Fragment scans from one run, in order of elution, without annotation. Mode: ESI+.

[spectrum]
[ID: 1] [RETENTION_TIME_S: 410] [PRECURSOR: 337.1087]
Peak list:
337.106; 100
315.119; 10
149.134; 8
89.064; 8
224.238; 8
303.199; 8
300.981; 7
184.043; 5

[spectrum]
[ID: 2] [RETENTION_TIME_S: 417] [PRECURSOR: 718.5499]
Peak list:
184.077; 100
577.516; 47
578.519; 23
718.543; 22
715.531; 10
337.109; 8
579.534; 7
125.006; 7
239.245; 7
185.076; 6
111.118; 5
308.025; 5
299.141; 5
195.001; 5
313.227; 5
221.228; 5
710.410; 5
475.193; 4
715.773; 4
135.122; 4
361.247; 4
186.076; 4

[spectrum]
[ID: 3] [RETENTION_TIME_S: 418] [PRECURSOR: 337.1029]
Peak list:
337.104; 100
309.171; 9
184.075; 9
81.074; 8
221.865; 8
133.977; 6
254.103; 6
300.028; 6

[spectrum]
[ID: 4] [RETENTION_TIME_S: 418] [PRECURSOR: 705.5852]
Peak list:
184.077; 100
705.593; 24
185.081; 7
563.503; 5
703.574; 5

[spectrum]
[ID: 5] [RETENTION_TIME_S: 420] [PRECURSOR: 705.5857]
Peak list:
184.076; 100
705.591; 23
563.509; 6
703.572; 5
125.004; 4

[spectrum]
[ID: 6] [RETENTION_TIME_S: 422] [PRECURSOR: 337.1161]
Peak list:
114.097; 100
304.310; 97
268.950; 81
96.093; 78
226.220; 78
267.292; 78
97.059; 75
123.085; 72
279.124; 72
329.836; 72
313.203; 69
240.914; 66
264.271; 66
277.125; 66
231.049; 62
258.160; 59
288.968; 59
311.189; 59
331.197; 56
83.091; 50
313.992; 50

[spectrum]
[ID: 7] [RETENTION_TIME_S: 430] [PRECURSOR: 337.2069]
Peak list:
165.023; 100
317.193; 100
331.140; 96
172.995; 93
335.206; 86
219.875; 82
270.052; 82
151.055; 79
315.331; 79
321.175; 75
123.122; 64
190.015; 64
252.272; 64
310.798; 64
320.199; 64
332.156; 61

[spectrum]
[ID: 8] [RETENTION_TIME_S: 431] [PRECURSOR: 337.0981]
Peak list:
337.103; 100
324.724; 10
184.084; 9
99.086; 8
125.133; 8
200.955; 8
324.653; 8
313.213; 8
276.880; 6
335.350; 5
90.981; 5

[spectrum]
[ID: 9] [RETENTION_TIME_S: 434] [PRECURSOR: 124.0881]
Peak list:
124.090; 100
105.055; 7
107.070; 4

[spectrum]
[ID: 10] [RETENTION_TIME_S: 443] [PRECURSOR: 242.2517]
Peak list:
242.250; 100
181.884; 8
184.981; 6

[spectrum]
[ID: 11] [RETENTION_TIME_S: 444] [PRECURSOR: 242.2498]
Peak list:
242.250; 100
235.095; 6
109.983; 5
95.092; 5
162.116; 5
217.128; 4
207.177; 4
133.971; 3
83.084; 3
158.966; 3
90.979; 3

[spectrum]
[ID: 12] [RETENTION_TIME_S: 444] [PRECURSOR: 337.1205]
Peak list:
176.989; 100
198.127; 88
80.961; 85
218.909; 74
205.051; 71
335.258; 68
173.096; 65
335.071; 65
282.288; 62
335.334; 62
277.138; 59
285.238; 59
269.085; 56
321.321; 53
93.076; 47

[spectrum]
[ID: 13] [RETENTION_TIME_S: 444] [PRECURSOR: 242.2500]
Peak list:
242.250; 100
146.948; 5
177.116; 4
97.105; 3
159.067; 3
224.243; 3

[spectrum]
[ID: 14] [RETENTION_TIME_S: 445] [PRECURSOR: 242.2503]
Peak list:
242.248; 100
84.086; 6
85.110; 6
97.105; 6
133.110; 5
134.071; 4
161.097; 4
98.104; 4
224.238; 4

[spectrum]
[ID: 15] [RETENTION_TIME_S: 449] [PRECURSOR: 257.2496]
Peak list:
257.250; 100
85.107; 25
103.080; 17
145.127; 13
237.229; 11
101.063; 9
117.094; 9
115.082; 8
83.083; 8
187.172; 7
97.103; 7
167.822; 7
89.066; 6
126.099; 6
144.110; 6
137.134; 6
149.140; 6
107.091; 6
153.127; 6
201.184; 5
74.934; 5
86.110; 5

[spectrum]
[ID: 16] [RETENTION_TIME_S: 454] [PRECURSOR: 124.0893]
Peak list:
124.090; 100
113.029; 11
116.977; 5

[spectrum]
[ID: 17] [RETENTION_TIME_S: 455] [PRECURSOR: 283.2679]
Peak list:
125.101; 100
101.064; 94
205.190; 91
153.131; 88
195.176; 84
247.192; 78
112.125; 66
133.101; 66
134.099; 66
261.896; 66
109.104; 59
80.953; 56
125.136; 53
83.090; 50

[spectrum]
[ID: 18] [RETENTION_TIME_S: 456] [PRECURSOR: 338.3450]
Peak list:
329.759; 100
162.912; 78
218.877; 75
135.120; 72
143.130; 69
313.795; 69
82.076; 62
84.094; 62
131.000; 62
160.978; 62
128.109; 53
184.077; 50
215.101; 50
335.999; 50

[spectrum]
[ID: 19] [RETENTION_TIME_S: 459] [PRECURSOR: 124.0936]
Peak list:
83.066; 100

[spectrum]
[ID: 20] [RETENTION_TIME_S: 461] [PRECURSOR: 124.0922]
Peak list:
124.091; 100
102.979; 5
116.975; 3

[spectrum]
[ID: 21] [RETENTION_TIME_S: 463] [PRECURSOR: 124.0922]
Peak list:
124.090; 100
92.951; 11

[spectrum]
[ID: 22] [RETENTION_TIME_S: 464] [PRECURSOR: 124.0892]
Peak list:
124.091; 100
107.064; 5

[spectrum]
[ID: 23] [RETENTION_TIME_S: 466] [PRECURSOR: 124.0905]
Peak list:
124.091; 100
115.971; 10
116.976; 6
84.964; 3

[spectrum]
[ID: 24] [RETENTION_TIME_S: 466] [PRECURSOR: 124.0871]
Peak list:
83.067; 100

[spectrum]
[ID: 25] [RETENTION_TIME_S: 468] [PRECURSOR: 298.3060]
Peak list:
256.266; 100
257.275; 25
125.090; 11
253.883; 10
84.086; 9
184.891; 9
252.916; 8
255.110; 7
232.121; 7
233.895; 7
111.121; 6

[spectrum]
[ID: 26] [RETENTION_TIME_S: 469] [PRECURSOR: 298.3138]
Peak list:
298.312; 100
256.263; 15
184.900; 8
85.107; 7
157.102; 6
276.874; 4
175.042; 4
219.139; 4

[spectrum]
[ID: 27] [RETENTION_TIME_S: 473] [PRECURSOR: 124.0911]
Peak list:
124.090; 100
123.093; 13
124.042; 3
123.063; 3

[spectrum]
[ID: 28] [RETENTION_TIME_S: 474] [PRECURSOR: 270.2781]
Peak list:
165.159; 100
114.095; 81
107.086; 69
140.146; 65
211.083; 62

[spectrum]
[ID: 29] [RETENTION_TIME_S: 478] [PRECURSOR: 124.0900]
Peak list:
124.091; 100
116.973; 4

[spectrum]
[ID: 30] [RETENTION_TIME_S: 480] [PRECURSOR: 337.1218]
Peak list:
220.869; 100
185.133; 88
335.146; 68

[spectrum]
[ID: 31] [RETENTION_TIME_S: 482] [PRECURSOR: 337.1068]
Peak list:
337.105; 100
335.217; 11
184.889; 9
181.020; 9
268.274; 7
221.950; 7
276.868; 7
204.178; 6
184.075; 6
138.070; 6
139.089; 5
308.907; 5
163.127; 5
263.200; 5
174.987; 5

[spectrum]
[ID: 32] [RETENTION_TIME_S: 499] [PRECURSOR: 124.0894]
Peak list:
124.091; 100
84.060; 2
97.085; 2
83.065; 1
116.952; 1

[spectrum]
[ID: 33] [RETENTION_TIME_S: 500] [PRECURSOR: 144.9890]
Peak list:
121.969; 100
121.940; 11
128.065; 7
132.970; 6
116.977; 6

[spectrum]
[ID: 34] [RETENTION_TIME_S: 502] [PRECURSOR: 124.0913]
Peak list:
124.091; 100
83.064; 4
84.048; 1
103.950; 1
115.961; 1

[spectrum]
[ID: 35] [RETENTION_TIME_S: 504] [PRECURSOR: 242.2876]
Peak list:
242.285; 100
85.109; 14
184.891; 8
210.892; 5
226.218; 5
133.980; 4

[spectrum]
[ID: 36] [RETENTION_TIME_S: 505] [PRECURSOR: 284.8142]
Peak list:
279.904; 100
97.106; 95
261.896; 95
116.977; 86
80.949; 84
93.079; 81
283.265; 81
138.100; 68
190.887; 65
266.259; 65
221.877; 62
251.903; 59
182.162; 57
230.888; 57
185.879; 54
208.894; 54
210.886; 54
230.872; 54
220.868; 51
235.876; 51
243.885; 51
282.988; 51

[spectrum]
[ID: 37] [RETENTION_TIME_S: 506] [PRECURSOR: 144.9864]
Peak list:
121.970; 100
144.987; 19
131.965; 14
121.917; 7
123.967; 5
121.939; 5
94.944; 4

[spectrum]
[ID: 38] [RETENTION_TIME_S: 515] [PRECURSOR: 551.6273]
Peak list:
551.630; 100
298.347; 40
184.889; 22
284.813; 14
190.904; 13
412.785; 12
146.113; 12
211.020; 12
508.990; 12
158.972; 11
296.337; 11
384.734; 11
191.912; 11
244.090; 11
127.042; 10
342.775; 10
82.950; 10
445.287; 9
526.423; 9
299.353; 8
322.901; 8
446.797; 8

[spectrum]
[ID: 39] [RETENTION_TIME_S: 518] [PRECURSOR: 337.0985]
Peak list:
184.078; 100
219.223; 100
262.255; 100
127.039; 96
182.877; 96
262.034; 92
133.002; 77
321.311; 69
335.215; 69
221.007; 65
275.124; 65

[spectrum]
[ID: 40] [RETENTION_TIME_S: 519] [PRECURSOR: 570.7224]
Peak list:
570.717; 100
568.570; 43
282.283; 19
300.303; 18
401.896; 12
567.363; 11
184.892; 10
566.144; 9
117.092; 7
284.818; 7
81.037; 7
535.910; 6
297.145; 6
266.279; 6
203.146; 6
113.066; 5
553.521; 5
135.004; 5
161.129; 5
184.125; 5
228.809; 5
365.206; 5

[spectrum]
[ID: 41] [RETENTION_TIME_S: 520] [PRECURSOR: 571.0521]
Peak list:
571.050; 100
568.563; 34
300.290; 32
336.928; 17
312.326; 17
511.808; 12
82.950; 11
80.952; 11
186.129; 11
522.710; 11
531.863; 10
282.274; 9
404.919; 9
302.309; 9
169.036; 8
195.799; 8
276.948; 8
346.781; 8
569.500; 8
311.302; 7
253.220; 7
284.823; 7

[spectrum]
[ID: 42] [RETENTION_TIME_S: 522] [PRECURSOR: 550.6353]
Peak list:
190.906; 100
212.926; 91
298.350; 75
184.897; 73
384.742; 62
332.801; 58
416.357; 51
123.988; 49
419.031; 47
90.985; 45
337.101; 45
282.813; 44
244.926; 42
501.941; 42
81.075; 40
284.816; 40
451.872; 40
81.034; 38
281.302; 38
326.309; 38
402.752; 38
284.094; 36

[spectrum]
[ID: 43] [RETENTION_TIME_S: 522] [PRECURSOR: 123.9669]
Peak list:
123.967; 100
107.064; 93
83.065; 88
115.966; 86
84.049; 30

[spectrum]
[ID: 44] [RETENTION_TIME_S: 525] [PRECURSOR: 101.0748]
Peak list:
101.076; 100
98.012; 13
89.007; 10
90.007; 5
99.014; 4

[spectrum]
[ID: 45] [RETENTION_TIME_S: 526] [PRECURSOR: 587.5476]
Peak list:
587.547; 100
585.490; 16
216.927; 10
184.893; 9
420.781; 9
158.970; 8
190.907; 7
352.800; 7
302.954; 6
284.823; 6
516.849; 6
184.077; 6
311.150; 6
584.588; 6
280.269; 6
583.302; 5
116.086; 5
302.824; 5
416.984; 5
524.806; 5
82.952; 5
472.947; 4

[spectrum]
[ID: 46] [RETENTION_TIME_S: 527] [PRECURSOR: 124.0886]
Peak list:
124.091; 100
102.962; 1
84.061; 1
83.066; 1
84.046; 1

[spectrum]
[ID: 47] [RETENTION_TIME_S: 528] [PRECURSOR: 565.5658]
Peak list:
282.280; 100
310.312; 99
311.316; 34
281.305; 27
299.310; 21
226.955; 20
284.816; 20
362.935; 12
284.292; 12
563.375; 12
80.956; 11
294.841; 11
184.893; 11
283.285; 11
563.342; 10
327.352; 10
133.978; 9
282.229; 9
282.179; 9
504.681; 9
254.285; 9
310.268; 9

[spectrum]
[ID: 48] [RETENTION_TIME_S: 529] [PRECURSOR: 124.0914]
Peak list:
124.091; 100
107.065; 3

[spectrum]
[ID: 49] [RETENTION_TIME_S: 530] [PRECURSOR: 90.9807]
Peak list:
88.510; 100
89.005; 89
88.009; 81

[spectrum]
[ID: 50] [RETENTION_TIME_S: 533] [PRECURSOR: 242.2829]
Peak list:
184.893; 100
221.817; 38
107.970; 36
192.876; 32
214.129; 27
85.105; 26
178.960; 23
210.888; 20
225.091; 20

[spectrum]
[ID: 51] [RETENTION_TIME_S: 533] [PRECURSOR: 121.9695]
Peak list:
121.970; 100
119.973; 22

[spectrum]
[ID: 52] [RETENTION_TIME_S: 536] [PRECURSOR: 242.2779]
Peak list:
184.894; 100
106.971; 64
88.082; 57
172.985; 53
85.105; 38

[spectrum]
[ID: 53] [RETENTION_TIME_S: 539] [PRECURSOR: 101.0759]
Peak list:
101.075; 100
94.950; 5

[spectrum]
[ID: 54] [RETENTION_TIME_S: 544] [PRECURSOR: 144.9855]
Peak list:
121.970; 100
144.984; 21
131.964; 11
123.971; 5

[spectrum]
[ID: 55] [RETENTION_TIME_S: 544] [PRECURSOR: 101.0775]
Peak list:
101.076; 100
98.011; 8

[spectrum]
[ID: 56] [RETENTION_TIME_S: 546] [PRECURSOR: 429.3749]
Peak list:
90.982; 100
226.955; 83
429.379; 50
427.304; 24
158.967; 17
190.904; 14
165.097; 12
175.120; 10
311.267; 10
142.048; 9
192.945; 9
373.342; 9
195.040; 9
205.125; 9
427.502; 9
164.090; 8
303.247; 8
337.332; 8
427.255; 8
169.196; 7
202.903; 7
208.914; 7

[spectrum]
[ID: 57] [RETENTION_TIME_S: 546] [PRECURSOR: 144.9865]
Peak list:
121.970; 100
144.986; 25
131.964; 13
123.966; 6

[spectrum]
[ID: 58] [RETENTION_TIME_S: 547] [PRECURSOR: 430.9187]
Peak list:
226.954; 100
90.981; 43
184.889; 41
158.968; 32
429.313; 19
362.929; 13
371.178; 12
429.287; 11
429.368; 10
90.943; 9
113.134; 9
201.132; 9
208.922; 9
233.180; 9
320.862; 7
429.125; 7
180.979; 7
317.138; 7
165.067; 7
262.055; 6
428.280; 6
226.920; 6

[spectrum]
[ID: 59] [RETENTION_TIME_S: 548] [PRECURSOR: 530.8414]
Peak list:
226.953; 100
90.981; 44
190.904; 24
158.965; 23
112.994; 14
362.934; 13
191.915; 11
442.805; 11
157.857; 10
289.875; 10
336.808; 9
276.168; 9
340.254; 9
467.010; 9
191.891; 9
218.935; 9
298.864; 8
321.660; 8
530.835; 8
244.026; 7
333.161; 7
192.904; 7

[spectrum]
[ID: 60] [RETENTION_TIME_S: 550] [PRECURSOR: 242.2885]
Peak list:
242.287; 100
85.104; 10
184.890; 10
135.095; 5
125.981; 5
198.068; 5

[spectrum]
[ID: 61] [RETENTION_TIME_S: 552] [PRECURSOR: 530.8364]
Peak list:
226.949; 100
90.981; 27
158.968; 27
132.989; 18
190.913; 13
120.972; 11
232.931; 10
311.140; 10
446.916; 10
115.967; 10
148.011; 10
346.786; 9
216.926; 8
284.254; 8
419.204; 8
446.718; 8
489.242; 8
362.904; 8
293.048; 8
140.070; 7
223.951; 7
447.713; 7

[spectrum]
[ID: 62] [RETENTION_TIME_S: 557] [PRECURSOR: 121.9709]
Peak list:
121.969; 100
105.008; 7

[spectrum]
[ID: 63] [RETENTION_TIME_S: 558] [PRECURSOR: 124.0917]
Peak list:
124.091; 100
83.064; 5
82.069; 2
84.054; 1

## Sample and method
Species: Homo sapiens
Instrument: impact
Clinical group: healthy
Extract: ethanol-water (9:1)
Material: feces
Method: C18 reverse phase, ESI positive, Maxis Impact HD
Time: day 12
Dataset: Malawi Legume Study
Keywords: Stool, metabolomics
